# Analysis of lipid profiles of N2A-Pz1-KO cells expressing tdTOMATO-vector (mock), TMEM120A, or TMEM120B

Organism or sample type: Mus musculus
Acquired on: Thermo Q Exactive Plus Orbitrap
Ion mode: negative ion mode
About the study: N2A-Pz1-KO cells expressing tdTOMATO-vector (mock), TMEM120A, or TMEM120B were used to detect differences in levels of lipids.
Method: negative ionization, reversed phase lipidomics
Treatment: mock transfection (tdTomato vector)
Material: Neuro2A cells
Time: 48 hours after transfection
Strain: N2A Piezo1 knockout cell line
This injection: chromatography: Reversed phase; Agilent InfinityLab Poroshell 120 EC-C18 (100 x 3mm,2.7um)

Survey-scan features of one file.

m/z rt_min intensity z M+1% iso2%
537.5248 15.04 5.1e4 - - -
727.5905 15.04 4.7e4 - - -
734.6675 15.05 3.0e5 1 53 19
727.0049 15.05 2.3e5 - - -
780.7110 15.05 7.4e4 - - -
651.9123 15.05 6.0e4 - - -
1129.5942 15.05 6.0e4 - - -
737.6420 15.05 5.8e4 - - -
700.9896 15.06 1.5e5 - - -
648.6207 15.06 1.2e5 1 65 -
288.9977 15.06 6.5e4 - - -
980.7364 15.06 5.7e4 1 88 -
1025.8180 15.07 1.6e5 - - -
659.5387 15.07 1.4e5 - - -
617.5288 15.07 1.3e5 - - -
486.8977 15.07 1.0e5 - - -
854.6681 15.07 7.8e4 - - -
721.5996 15.07 6.8e4 - - -
279.1636 15.07 5.2e4 - - -
906.6759 15.07 1.9e5 - - -
559.4710 15.07 1.2e5 - - -
693.6613 15.07 1.1e5 - - -
290.9688 15.07 1.1e5 - - -
297.2798 15.07 6.8e4 - - -
661.5350 15.07 6.1e4 - - -
728.5610 15.07 4.9e4 - - -
720.5021 15.07 4.7e4 - - -
726.5029 15.08 2.8e5 - - -
215.0925 15.08 5.4e4 - - -
1018.7513 15.08 5.0e4 - - -
688.5550 15.08 4.8e4 - - -
452.4553 15.09 2.2e5 1 20 -
637.6252 15.09 2.0e5 - - -
685.5564 15.09 1.3e5 - - -
982.7523 15.09 9.7e4 - - -
771.6171 15.09 8.6e4 1 74 -
878.6671 15.09 7.1e4 1 54 -
739.5106 15.09 5.8e4 - - -
642.5761 15.09 5.5e4 - - -
241.0198 15.10 1.8e5 - - -
898.6890 15.10 9.5e4 - - -
443.0665 15.10 6.6e4 - - -
739.6098 15.10 5.8e4 - - -
618.5322 15.10 5.8e4 - - -
1162.8578 15.10 5.6e4 2 104 -
644.5477 15.10 5.5e4 - - -
599.5043 15.10 5.3e4 - - -
560.4745 15.10 5.0e4 - - -
754.6959 15.11 1.1e5 - - -
513.4442 15.11 9.2e4 1 40 -
745.5992 15.11 7.4e4 1 54 -
445.0636 15.11 4.9e4 - - -
722.6679 15.12 2.7e5 1 42 -
667.5881 15.12 1.4e5 - - -
701.4949 15.12 1.0e5 2 88 -
638.6288 15.12 9.5e4 - - -
427.0538 15.12 6.9e4 - - -
711.6724 15.12 6.2e4 - - -
645.5617 15.13 1.8e5 1 62 -
801.8090 15.13 1.6e5 1 62 -
897.6855 15.13 1.5e5 - - -
641.5732 15.13 1.4e5 - - -
686.5595 15.13 1.1e5 - - -
547.5456 15.13 7.7e4 - - -
667.6609 15.13 6.2e4 - - -
660.5420 15.13 5.3e4 - - -
725.6423 15.13 5.2e4 - - -
788.6565 15.13 4.7e4 - - -
681.6783 15.13 9.8e4 1 56 -
711.5723 15.13 6.3e4 - - -
344.0911 15.13 4.8e4 - - -
814.6715 15.14 1.0e5 1 58 -
643.5444 15.14 1.0e5 - - -
727.5100 15.15 1.7e5 2 79 -
712.5746 15.15 1.2e5 1 38 -
740.0125 15.15 6.5e4 - - -
755.6990 15.15 6.4e4 - - -
918.7189 15.15 6.3e4 - - -
983.7556 15.15 5.5e4 - - -
503.4832 15.16 3.8e5 1 39 -
623.9176 15.16 2.3e5 - - -
561.5618 15.16 1.8e5 1 41 -
519.3478 15.16 1.0e5 - - -
257.2397 15.16 9.4e4 - - -
540.4631 15.16 5.1e4 - - -
944.7374 15.17 1.1e5 1 71 -
668.5916 15.17 6.0e4 - - -
693.6055 15.17 5.6e4 - - -
738.5899 15.17 4.8e4 - - -
651.6411 15.18 3.0e5 - - -
916.7405 15.18 2.8e5 - - -
715.0043 15.18 1.2e5 - - -
873.8680 15.18 7.7e4 1 68 -
798.7213 15.18 6.0e4 - - -
890.7255 15.19 3.5e5 1 60 21
653.6470 15.19 4.9e4 - - -
652.6248 15.19 4.7e4 - - -
563.5774 15.20 3.7e5 1 42 13
575.5773 15.20 3.1e5 1 49 -
1157.6247 15.20 1.6e5 1 54 -
257.2398 15.20 1.0e5 - - -
857.6871 15.20 6.1e4 - - -
694.6737 15.20 5.6e4 - - -
917.7439 15.20 1.7e5 - - -
715.5086 15.20 5.9e4 - - -
678.6423 15.21 8.1e4 - - -
473.2826 15.21 5.2e4 - - -
652.6445 15.22 1.4e5 - - -
257.2399 15.22 1.1e5 - - -
327.1804 15.22 6.3e4 - - -
736.6835 15.23 3.1e5 - - -
933.7387 15.24 3.9e5 1 34 -
856.6838 15.24 1.0e5 - - -
873.6860 15.24 9.2e4 - - -
761.6326 15.24 7.1e4 - - -
768.7117 15.24 6.3e4 - - -
798.6061 15.24 5.3e4 - - -
465.0089 15.25 9.2e4 - - -
739.6578 15.25 6.5e4 1 63 51
893.6998 15.25 5.7e4 - - -
529.4986 15.25 5.4e4 - - -
703.5687 15.25 4.8e4 - - -
737.6868 15.26 1.6e5 1 26 -
592.6119 15.26 1.1e5 - - -
771.5894 15.26 5.8e4 - - -
961.7274 15.26 1.5e5 - - -
728.5149 15.26 7.0e4 - - -
908.6924 15.26 6.3e4 - - -
797.6895 15.26 6.1e4 - - -
874.6901 15.26 5.8e4 - - -
936.7105 15.26 5.7e4 - - -
779.6024 15.26 5.6e4 - - -
808.7423 15.26 4.9e4 1 77 -
491.4833 15.27 1.6e5 1 34 -
1040.7542 15.27 1.0e5 - - -
857.6496 15.27 7.3e4 - - -
723.6158 15.27 6.3e4 - - -
772.5910 15.27 5.7e4 - - -
591.6086 15.28 2.0e5 - - -
994.7485 15.28 5.9e4 - - -
935.7095 15.29 1.3e5 - - -
782.7271 15.32 1.1e5 1 58 -
738.6999 15.32 8.1e4 1 55 -
780.7115 15.32 5.5e4 - - -
984.7679 15.32 3.4e5 1 66 -
962.7340 15.32 9.2e4 1 34 -
687.5714 15.33 1.1e5 1 45 30
899.7016 15.33 1.1e5 - - -
1020.7673 15.33 9.7e4 1 64 -
844.8611 15.33 8.6e4 - - -
1041.7576 15.33 6.4e4 - - -
773.6325 15.33 6.3e4 - - -
713.5868 15.34 1.5e5 - - -
588.5054 15.34 5.8e4 - - -
750.7007 15.34 5.4e4 - - -
714.5903 15.35 1.4e5 1 25 34
740.6056 15.35 1.3e5 1 46 -
799.6479 15.35 1.0e5 1 58 -
739.6024 15.35 4.9e4 - - -
764.6519 15.36 2.5e5 - - -
541.4754 15.36 1.3e5 - - -
288.9943 15.36 9.9e4 - - -
669.6041 15.36 8.1e4 1 58 -
1010.7831 15.36 4.9e4 1 61 -
843.8580 15.37 1.2e5 - - -
900.7048 15.37 6.7e4 - - -
627.5361 15.37 5.3e4 1 58 -
479.4833 15.38 2.6e5 1 41 -
532.5176 15.39 1.3e5 - - -
695.6212 15.39 9.4e4 - - -
671.5751 15.39 5.6e4 - - -
587.5021 15.39 1.7e5 - - -
766.6229 15.39 4.9e4 - - -
507.5056 15.40 3.0e5 - - -
568.4948 15.40 9.0e4 - - -
765.6551 15.40 7.6e4 - - -
543.4725 15.40 5.6e4 - - -
542.4787 15.40 5.4e4 - - -
972.7683 15.40 5.1e4 1 57 -
289.0342 15.40 4.8e4 - - -
531.5144 15.41 3.0e5 - - -
723.7248 15.41 7.6e4 1 49 -
696.6247 15.41 5.0e4 - - -
709.7094 15.41 4.7e4 1 65 -
257.2399 15.42 1.2e5 - - -
340.2032 15.42 1.2e5 - - -
725.6313 15.42 6.5e4 1 60 -
605.6241 15.43 2.5e5 - - -
915.9142 15.43 5.1e4 1 70 -
918.7563 15.44 1.0e5 1 64 -
764.7164 15.45 6.6e4 1 52 -
617.6246 15.45 1.9e5 1 45 -
944.7736 15.45 5.6e4 1 63 -
606.6275 15.46 1.2e5 - - -
603.6083 15.46 1.1e5 1 48 -
796.7424 15.46 5.3e4 1 65 -
751.6486 15.48 8.3e4 1 48 -
752.7168 15.48 5.1e4 - - -
1068.7876 15.49 5.2e4 - - -
1048.7976 15.49 4.8e4 - - -
